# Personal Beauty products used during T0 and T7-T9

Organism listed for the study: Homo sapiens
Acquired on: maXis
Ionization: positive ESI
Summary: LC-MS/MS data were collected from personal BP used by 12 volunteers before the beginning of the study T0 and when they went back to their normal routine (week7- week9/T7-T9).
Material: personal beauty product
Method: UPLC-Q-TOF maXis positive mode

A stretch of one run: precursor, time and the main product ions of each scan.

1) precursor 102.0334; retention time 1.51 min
strong (>30%): 79.0171 88.0148 88.0262 97.0261 100.0332
medium (5-30%): 91.0268 98.0283

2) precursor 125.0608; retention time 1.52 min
strong (>30%): 107.9453 113.0460 125.0600
medium (5-30%): 84.9229

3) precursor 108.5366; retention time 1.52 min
strong (>30%): 97.5174 98.5106 99.0149

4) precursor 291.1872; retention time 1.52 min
strong (>30%): 123.0486 125.0925 133.0667 157.0853 159.0864 161.0599 179.0720 180.0689 181.0733 191.1779 253.1064
medium (5-30%): 151.9077 179.1311 273.2431

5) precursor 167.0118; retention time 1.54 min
strong (>30%): 97.0681 102.9724 116.9621 125.0235 126.0503 143.9963 144.9665 149.9635 151.0952 162.0057
medium (5-30%): 154.9685

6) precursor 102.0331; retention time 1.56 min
strong (>30%): 79.0178 85.0273 88.0235
medium (5-30%): 82.0925 84.9593 97.0289

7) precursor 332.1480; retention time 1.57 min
strong (>30%): 149.0620 205.9008 228.8485 267.0089 303.0748 308.2081 313.2120 318.7707
medium (5-30%): 125.1280 270.7609 303.1267

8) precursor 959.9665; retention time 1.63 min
strong (>30%): 335.9132 530.8691 868.2300 902.0475 959.9559
medium (5-30%): 464.8701 601.0135 662.7611 713.7112 745.2378 769.9807 845.0322 869.5192 903.4332 957.9938
weak (<5%): 287.6844

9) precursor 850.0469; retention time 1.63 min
strong (>30%): 200.9900 242.8855 260.1380 336.9000 340.9184 393.0363 411.9315 431.9599 482.8369 579.1291 675.9872 677.9655 737.3732 760.8398 808.0008 809.0075 847.9531 850.0468

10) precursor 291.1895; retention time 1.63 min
strong (>30%): 99.8833 123.0421 133.0599 157.0832 161.0598 179.0700 227.1977
medium (5-30%): 118.9920 178.0870 178.1109 180.0476 180.0823 187.9292 197.9465 246.9924 250.9321 251.0297
weak (<5%): 203.2170

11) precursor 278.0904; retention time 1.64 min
strong (>30%): 89.0743 141.0677 142.9535 157.0831 162.0084 171.1417 181.0841 184.9352 188.0191 191.0625 192.0613 204.0937 209.0681 213.0537 219.0538 237.0611 237.9536 273.0953

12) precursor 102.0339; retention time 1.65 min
strong (>30%): 88.0222
medium (5-30%): 79.0184 88.9450 97.0298 100.0364

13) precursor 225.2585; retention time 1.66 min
strong (>30%): 81.0691 103.0775 112.9573 113.9632 119.9743 141.9594 159.9693 161.9756 184.9704 197.0833
medium (5-30%): 139.9602 161.0357 167.1010

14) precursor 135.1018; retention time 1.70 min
strong (>30%): 79.0573 116.9493 124.0142 130.9767 131.9705 135.1017

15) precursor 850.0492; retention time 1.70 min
strong (>30%): 236.9518 341.0467 353.1574 410.9312 441.0014 543.9662 594.8736 609.5773 637.8652 655.9766 675.9658 695.9986 748.3613 787.9738 807.6037 807.9993 808.9998 850.0396

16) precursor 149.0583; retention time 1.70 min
strong (>30%): 105.0364 126.9694 132.0008 149.0581
medium (5-30%): 110.0207 131.0745

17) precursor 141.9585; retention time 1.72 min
strong (>30%): 102.0325 111.0511 125.0591

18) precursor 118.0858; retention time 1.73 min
strong (>30%): 118.0896
medium (5-30%): 99.0446 110.6659 114.0480

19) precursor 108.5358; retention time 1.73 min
strong (>30%): 87.0055 96.0075 97.5113 98.5129
medium (5-30%): 89.5101 98.3395 99.3039 103.5907

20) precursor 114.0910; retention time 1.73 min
strong (>30%): 114.0921
medium (5-30%): 87.7639

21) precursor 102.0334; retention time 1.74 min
strong (>30%): 88.0211 90.5267 97.0314 99.5299
medium (5-30%): 88.5235 93.5996

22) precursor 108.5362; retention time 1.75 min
strong (>30%): 98.5108
medium (5-30%): 79.2943 105.0160

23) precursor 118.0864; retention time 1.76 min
strong (>30%): 118.0864
medium (5-30%): 100.9510

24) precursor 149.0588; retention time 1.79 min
strong (>30%): 96.0368 105.0324 106.0249 126.0527 130.9677 132.0003 133.0118 134.9401 149.0594

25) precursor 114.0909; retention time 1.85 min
strong (>30%): 114.0892
medium (5-30%): 97.0604

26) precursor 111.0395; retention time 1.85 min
strong (>30%): 87.0039 88.5236 89.5074 97.5252 98.5119 99.0229 99.5313 108.5390
medium (5-30%): 79.4520 90.5288

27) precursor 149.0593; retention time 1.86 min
strong (>30%): 87.0465 129.9595 132.0117 149.0570

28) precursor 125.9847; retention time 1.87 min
strong (>30%): 81.0709 88.0230 97.0330 99.0031

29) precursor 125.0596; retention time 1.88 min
strong (>30%): 125.0584
medium (5-30%): 124.0785 125.0234 125.0791 125.0947
weak (<5%): 124.9480 125.1281

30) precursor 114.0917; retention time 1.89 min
strong (>30%): 114.0915
medium (5-30%): 113.9631

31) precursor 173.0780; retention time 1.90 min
strong (>30%): 82.9830 130.9630 150.0099 157.0892 173.0790

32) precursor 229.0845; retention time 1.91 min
strong (>30%): 229.0882
medium (5-30%): 99.0446 115.9989 128.9529 139.9625 141.9545 142.0896 145.9280 151.0362 151.0709 151.1369 153.0910 192.9522 210.9840

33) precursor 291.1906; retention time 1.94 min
strong (>30%): 87.0409 157.0803 161.0533 179.0716 180.0742 224.0295 249.1497 273.1906
medium (5-30%): 107.0858 123.0399 210.9118 248.0620 268.9194 270.0420 272.9245

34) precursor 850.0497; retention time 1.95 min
strong (>30%): 227.9205 294.9421 299.9237 319.9258 364.0028 426.4248 449.2222 472.9892 563.9827 591.9683 620.7753 655.9637 676.0001 808.0089 808.1354 809.0207 818.6868 850.0501

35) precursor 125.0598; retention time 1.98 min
strong (>30%): 125.0591
medium (5-30%): 93.0274
weak (<5%): 112.0422

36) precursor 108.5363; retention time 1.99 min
strong (>30%): 98.5110
medium (5-30%): 90.9460 96.5109 97.5154 98.5823 100.1637

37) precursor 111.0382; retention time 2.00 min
strong (>30%): 87.0025 88.0223 99.0127
medium (5-30%): 81.9522 91.0250 97.0291 100.9272

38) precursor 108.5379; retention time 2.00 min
strong (>30%): 87.0039 89.5056 98.5142
medium (5-30%): 87.8105

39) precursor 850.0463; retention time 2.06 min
strong (>30%): 272.0680 272.9113 431.9599 491.8907 521.6296 522.9426 808.0040 808.9963 833.0891 850.0338
medium (5-30%): 236.9641 334.9615 510.7851 618.8794 675.9761 808.2933 809.9672 832.2229

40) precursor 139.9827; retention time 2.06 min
strong (>30%): 93.0350 116.9692 120.0156 125.0836 131.0677 139.9813
medium (5-30%): 120.1637

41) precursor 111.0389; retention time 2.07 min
strong (>30%): 87.0009 88.0211 92.9449 99.0145 99.0347 105.0181
medium (5-30%): 98.0185

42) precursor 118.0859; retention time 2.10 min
strong (>30%): 118.0872
medium (5-30%): 89.0218

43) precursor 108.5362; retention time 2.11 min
strong (>30%): 86.0036 87.0020 96.0095 98.0146

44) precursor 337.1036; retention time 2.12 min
strong (>30%): 231.1069 239.2404 319.2883 335.1727 337.1029
medium (5-30%): 128.1123 133.0806 180.8755 205.0861 216.8896 237.0652 272.9739 291.1646 303.0164 319.3571 335.3547
weak (<5%): 259.8785

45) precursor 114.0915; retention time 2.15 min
strong (>30%): 114.0916
medium (5-30%): 96.0778

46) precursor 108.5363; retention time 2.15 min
strong (>30%): 98.5124
medium (5-30%): 88.5049 89.5046 90.9624 95.0129 96.0057

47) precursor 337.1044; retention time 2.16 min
strong (>30%): 335.1581 337.1064
medium (5-30%): 177.0195 237.0621 242.2817 289.8871 295.1674 295.2255 313.1350 334.1289 334.8670 335.2745

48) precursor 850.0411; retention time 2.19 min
strong (>30%): 174.9940 279.0143 385.9625 807.9885 850.0457
medium (5-30%): 248.9176 296.0835 299.0980 301.1437 328.7833 328.9707 345.9213 363.0931 523.9571 543.9568 582.6172 676.9722 761.8383

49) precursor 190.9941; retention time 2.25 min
strong (>30%): 100.9891 125.9880 167.9794 169.9682 173.0246
medium (5-30%): 137.9589 146.9866

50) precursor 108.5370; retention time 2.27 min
strong (>30%): 76.9992 87.0057 95.0176 105.0120

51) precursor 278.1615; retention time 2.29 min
strong (>30%): 95.0516 115.0758 149.0279 163.0247 188.1251 189.1304 201.0520 215.0782 219.0578 221.0787 229.9900 234.1358 236.9275 237.0683 243.0281 255.9738 260.0515 260.1477

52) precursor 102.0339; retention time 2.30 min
strong (>30%): 79.0174 88.0232 100.0304
medium (5-30%): 84.9559 89.0218 93.1309 97.0271

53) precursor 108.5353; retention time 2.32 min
strong (>30%): 87.0013 98.0165
medium (5-30%): 86.0035 98.9398

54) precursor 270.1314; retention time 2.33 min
strong (>30%): 196.0686 203.0924 224.0891 270.1319
medium (5-30%): 125.0303 184.0037 222.0345 227.9955 230.2313 246.1277 247.0362 251.2030

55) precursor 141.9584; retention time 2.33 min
strong (>30%): 88.0230 98.0697 99.9549 102.0346 111.0416 116.9687 118.9682

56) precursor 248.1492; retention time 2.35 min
strong (>30%): 188.1300 248.1494
medium (5-30%): 86.0552 145.0720 160.1288 170.1134 187.9892 188.1609 193.8702 206.1409

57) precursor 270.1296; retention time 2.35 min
strong (>30%): 213.1612 270.1324
medium (5-30%): 173.0508 179.0674 188.0682 215.1161 221.0167 236.0593 246.9893
weak (<5%): 181.0815

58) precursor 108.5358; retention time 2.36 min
strong (>30%): 97.5153 98.5111
medium (5-30%): 86.5014 89.5068 98.3160 98.9517 99.0051 99.2169 99.4705
weak (<5%): 98.6277

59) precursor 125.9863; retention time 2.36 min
strong (>30%): 84.9614 99.0447 102.0286 107.9537 109.0263

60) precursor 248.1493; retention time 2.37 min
strong (>30%): 188.1258 230.1486 248.1510
medium (5-30%): 85.0989 101.0790 102.0507 146.0843 152.1064 159.0063 189.1293 189.1659 194.1638 212.1611 230.1313
weak (<5%): 188.9554
